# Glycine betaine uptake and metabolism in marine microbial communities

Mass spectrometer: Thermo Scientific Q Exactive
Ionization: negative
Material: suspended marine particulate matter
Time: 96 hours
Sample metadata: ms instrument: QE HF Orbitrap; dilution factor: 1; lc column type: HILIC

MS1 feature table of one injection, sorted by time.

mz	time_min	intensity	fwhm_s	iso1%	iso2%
60.9785	17.71	2.3e5	15	-	-
60.9566	17.73	3.5e5	63	-	-
92.0494	17.73	1.6e5	9	-	-
227.9870	17.73	1.2e5	8	-	-
84.0079	17.76	1.9e5	32	-	-
72.0079	17.76	1.5e5	14	-	-
88.0028	17.77	1.3e5	11	-	-
100.0393	17.77	1.2e5	17	-	-
92.0242	17.79	5.0e5	9	-	-
256.9111	17.79	2.2e5	29	-	-
137.0348	17.79	1.6e5	7	-	-
125.0346	17.84	2.4e5	9	-	-
149.0460	17.84	1.9e5	9	-	-
97.0396	17.84	1.7e5	8	-	-
161.0461	17.84	1.6e5	9	-	-
245.9139	17.84	1.5e5	15	-	-
166.0614	17.84	1.1e5	9	-	-
257.9215	17.85	1.6e5	15	-	-
112.9981	17.85	1.3e5	19	-	-
129.0911	17.85	1.1e5	8	-	-
227.9917	17.88	2.4e5	28	-	-
72.0079	17.95	1.4e5	4	-	-
339.9046	17.95	1.3e5	8	-	-
89.0232	17.95	9.2e4	13	-	-
203.9285	17.98	1.5e5	20	-	-
165.0187	17.98	1.4e5	34	-	-
248.9223	17.98	1.1e5	7	-	-
87.0188	17.99	1.4e5	81	-	-
129.0912	17.99	1.3e5	7	-	-
134.0350	18.01	4.9e5	5	-	-
60.9780	18.01	2.0e5	14	-	-
108.0192	18.01	2.0e5	21	-	-
125.0346	18.01	1.5e5	7	-	-
98.9656	18.01	1.2e5	17	-	-
161.0459	18.01	1.2e5	10	-	-
82.0286	18.03	3.6e5	6	-	-
249.9703	18.03	1.4e5	9	-	-
280.9058	18.04	2.6e5	33	-	-
94.9919	18.06	2.9e5	91	-	-
61.9910	18.06	1.4e5	14	-	-
166.0535	18.06	9.3e4	5	-	-
80.9156	18.07	1.2e5	12	-	-
60.9667	18.12	4.6e5	10	-	-
295.8875	18.12	1.2e5	6	-	-
314.8818	18.12	9.8e4	8	-	-
61.0042	18.14	3.9e5	22	-	-
232.9242	18.14	1.6e5	21	-	-
60.9783	18.15	3.2e5	22	-	-
198.9557	18.15	1.1e5	7	-	-
171.1384	18.17	1.0e5	8	-	-
246.4144	18.17	9.2e4	6	-	-
203.9285	18.18	1.6e5	4	-	-
211.9173	18.18	1.3e5	8	-	-
96.0080	18.20	1.4e5	8	-	-
61.0269	18.21	3.4e5	27	-	-
265.9102	18.21	2.7e5	21	-	-
61.0092	18.23	1.7e5	21	-	-
162.9592	18.24	1.1e5	7	-	-
248.9225	18.26	1.7e5	12	-	-
101.0233	18.26	1.5e5	30	-	-
61.0169	18.31	3.4e5	32	-	-
61.9987	18.31	1.8e5	9	-	-
97.0396	18.31	1.6e5	26	-	-
173.0461	18.31	1.5e5	10	-	-
160.0509	18.31	1.4e5	8	-	-
257.9212	18.34	1.2e5	6	-	-
253.9028	18.35	2.1e5	17	-	-
171.1383	18.35	1.4e5	14	-	-
61.0073	18.37	1.5e5	11	-	-
105.9348	18.37	1.5e5	72	-	-
93.0082	18.37	1.5e5	7	-	-
65.9972	18.39	2.9e5	8	-	-
256.9467	18.39	1.9e5	83	-	-
88.0028	18.39	9.9e4	15	-	-
61.0021	18.40	4.1e5	6	-	-
227.9879	18.40	2.4e5	33	-	-
203.9285	18.40	1.8e5	10	-	-
304.9207	18.40	1.1e5	14	-	-
61.0047	18.42	3.0e5	26	-	-
61.0037	18.42	2.5e5	12	-	-
213.0728	18.42	1.6e5	23	-	-
338.8964	18.42	1.2e5	11	-	-
89.0232	18.42	1.1e5	7	-	-
230.9671	18.42	9.4e4	6	-	-
61.0358	18.43	3.5e5	18	-	-
339.9046	18.43	1.9e5	21	-	-
232.9240	18.43	1.4e5	12	-	-
322.9187	18.43	1.2e5	12	-	-
314.8817	18.43	1.1e5	6	-	-
129.0547	18.43	7.9e4	8	-	-
245.9139	18.45	1.5e5	29	-	-
137.9396	18.45	1.3e5	7	-	-
105.0447	18.48	5.9e5	5	-	-
82.0399	18.48	5.6e5	4	-	-
108.0192	18.48	5.5e5	11	-	-
107.0240	18.48	5.0e5	7	-	-
150.0664	18.48	4.9e5	6	-	-
95.0239	18.48	4.8e5	6	-	-
130.0400	18.48	4.5e5	4	-	-
175.0619	18.48	4.5e5	11	-	-
111.0553	18.48	4.5e5	4	-	-
110.0349	18.48	4.4e5	4	-	-
186.0780	18.48	4.0e5	38	-	-
133.0510	18.48	3.8e5	13	-	-
116.0244	18.48	2.3e5	8	-	-
133.0398	18.48	2.1e5	6	-	-
161.0460	18.48	2.1e5	10	-	-
73.0283	18.48	2.1e5	24	-	-
202.0731	18.48	2.0e5	7	-	-
172.0622	18.48	1.8e5	16	-	-
184.0622	18.48	1.8e5	10	-	-
190.0728	18.48	1.8e5	9	-	-
84.0079	18.48	1.5e5	31	-	-
110.0430	18.48	1.5e5	10	-	-
72.0079	18.48	1.5e5	19	-	-
112.9846	18.48	1.2e5	4	-	-
206.9521	18.50	2.8e5	9	-	-
222.9299	18.51	9.7e4	7	-	-
61.0270	18.53	3.3e5	23	-	-
249.9703	18.53	1.4e5	28	-	-
141.0004	18.53	8.1e4	7	-	-
248.9224	18.56	1.8e5	14	-	-
256.8908	18.56	8.5e4	6	-	-
61.0098	18.62	1.5e5	8	-	-
216.0889	18.62	1.1e5	6	-	-
132.9834	18.65	4.9e5	130	-	-
138.0187	18.65	1.3e5	10	-	-
203.9285	18.68	1.6e5	10	-	-
117.0185	18.68	1.5e5	14	-	-
157.0511	18.70	5.6e5	5	-	-
171.0669	18.70	4.7e5	9	-	-
124.0506	18.70	4.2e5	5	-	-
159.0668	18.70	4.2e5	16	-	-
187.0620	18.70	3.4e5	4	-	-
189.0777	18.70	3.3e5	6	-	-
125.0346	18.70	3.2e5	24	-	-
152.0457	18.70	3.2e5	5	-	-
65.9972	18.70	3.1e5	22	-	-
97.0396	18.70	3.0e5	23	-	-
111.0189	18.70	2.9e5	9	-	-
121.0397	18.70	2.9e5	29	-	-
177.0776	18.70	2.9e5	4	-	-
135.0555	18.70	2.6e5	7	-	-
137.0347	18.70	2.4e5	26	-	-
96.0079	18.70	2.2e5	17	-	-
113.0346	18.70	2.1e5	4	-	-
190.0730	18.70	2.1e5	10	-	-
202.0730	18.70	1.9e5	12	-	-
173.0461	18.70	1.8e5	10	-	-
165.0776	18.70	1.4e5	8	-	-
100.0029	18.70	1.2e5	8	-	-
144.0558	18.71	2.2e5	7	-	-
286.8887	18.71	1.9e5	19	-	-
164.0458	18.71	1.6e5	16	-	-
100.0393	18.71	1.3e5	15	-	-
89.0233	18.73	1.0e5	8	-	-
322.9187	18.75	1.0e5	21	-	-
173.1038	18.76	1.6e5	31	-	-
98.9657	18.76	1.4e5	18	-	-
61.0168	18.79	5.1e5	6	-	-
60.9667	18.79	3.7e5	20	-	-
60.9569	18.79	3.3e5	19	-	-
188.9538	18.79	3.2e5	32	-	-
60.9790	18.79	2.9e5	34	-	-
272.9244	18.79	2.5e5	70	-	-
227.9894	18.81	2.2e5	27	-	-
61.0271	18.82	3.4e5	13	-	-
177.0775	18.82	3.0e5	4	-	-
141.0005	18.84	1.0e5	6	-	-
63.9995	18.86	1.4e5	14	-	-
244.9035	18.87	1.6e5	21	-	-
286.8884	18.87	1.3e5	8	-	-
157.0115	18.87	1.1e5	6	-	-
222.9297	18.89	1.1e5	14	-	-
171.1382	18.89	1.0e5	10	-	-
129.0911	18.90	1.5e5	13	-	-
338.8964	18.90	1.1e5	11	-	-
118.0400	18.92	5.8e5	5	-	-
130.0400	18.92	5.7e5	12	-	-
149.0460	18.92	3.2e5	15	-	-
119.0240	18.92	2.7e5	15	-	-
172.0622	18.92	2.6e5	14	-	-
173.0461	18.92	2.5e5	15	-	-
164.0458	18.92	1.8e5	16	-	-
61.0359	18.97	2.9e5	66	-	-
111.0189	18.97	2.2e5	47	-	-
198.0781	18.97	2.0e5	16	-	-
166.0615	18.97	1.9e5	20	-	-
184.0622	18.97	1.1e5	8	-	-
90.0086	19.00	5.4e5	12	-	-
93.0082	19.00	3.0e5	7	-	-
160.0509	19.00	2.2e5	14	-	-
202.0730	19.00	2.0e5	15	-	-
165.0186	19.00	1.4e5	23	-	-
138.0187	19.00	1.1e5	11	-	-
248.9224	19.01	1.9e5	19	-	-
257.9214	19.03	1.1e5	13	-	-
60.9663	19.04	2.1e5	9	-	-
187.0620	19.06	2.7e5	16	-	-
123.9010	19.06	1.7e5	27	-	-
